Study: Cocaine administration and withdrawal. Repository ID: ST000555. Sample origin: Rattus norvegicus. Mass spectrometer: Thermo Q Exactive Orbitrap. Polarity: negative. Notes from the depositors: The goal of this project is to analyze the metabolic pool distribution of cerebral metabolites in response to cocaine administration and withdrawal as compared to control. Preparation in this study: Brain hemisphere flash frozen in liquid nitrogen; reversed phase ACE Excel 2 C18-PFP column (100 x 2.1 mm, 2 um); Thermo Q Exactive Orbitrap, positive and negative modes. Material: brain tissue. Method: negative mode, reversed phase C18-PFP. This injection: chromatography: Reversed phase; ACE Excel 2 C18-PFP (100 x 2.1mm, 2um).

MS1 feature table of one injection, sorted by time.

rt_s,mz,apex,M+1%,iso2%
188,527.0,1.2e4,-,-
188,771.8,1.0e4,-,-
188,791.9,9.6e3,69,-
188,524.9,6.9e3,-,-
188,325.9,1.1e4,-,-
188,328.0,1.1e4,-,-
188,702.7,1.1e4,-,-
188,235.2,1.0e4,-,-
188,629.3,1.0e4,-,-
188,400.2,7.8e3,-,-
188,862.5,7.2e3,87,-
188,795.0,7.2e3,-,-
188,354.2,6.1e3,-,-
188,803.3,5.8e3,-,-
188,562.3,5.8e3,-,-
189,858.3,2.0e4,-,-
189,859.0,2.0e4,23,-
189,458.1,7.9e3,-,-
189,869.5,7.4e3,79,-
190,647.6,7.0e3,-,-
190,880.4,5.7e3,-,-
190,605.2,7.2e3,-,-
190,223.2,6.9e3,-,-
191,983.7,6.3e3,-,-
191,361.1,5.6e3,-,-
191,431.1,1.0e4,27,-
192,158.1,9.6e3,-,-
192,879.5,7.3e3,-,-
193,975.4,1.3e4,-,-
193,285.2,8.5e3,-,-
193,986.2,6.8e3,68,-
193,826.4,6.3e3,44,28
193,946.5,1.4e4,56,-
193,756.5,1.4e4,37,-
193,985.6,6.3e3,67,-
194,988.3,1.2e4,-,-
194,488.2,9.6e3,-,-
194,938.5,6.9e3,-,-
194,772.8,8.3e3,-,-
194,939.6,7.0e3,59,-
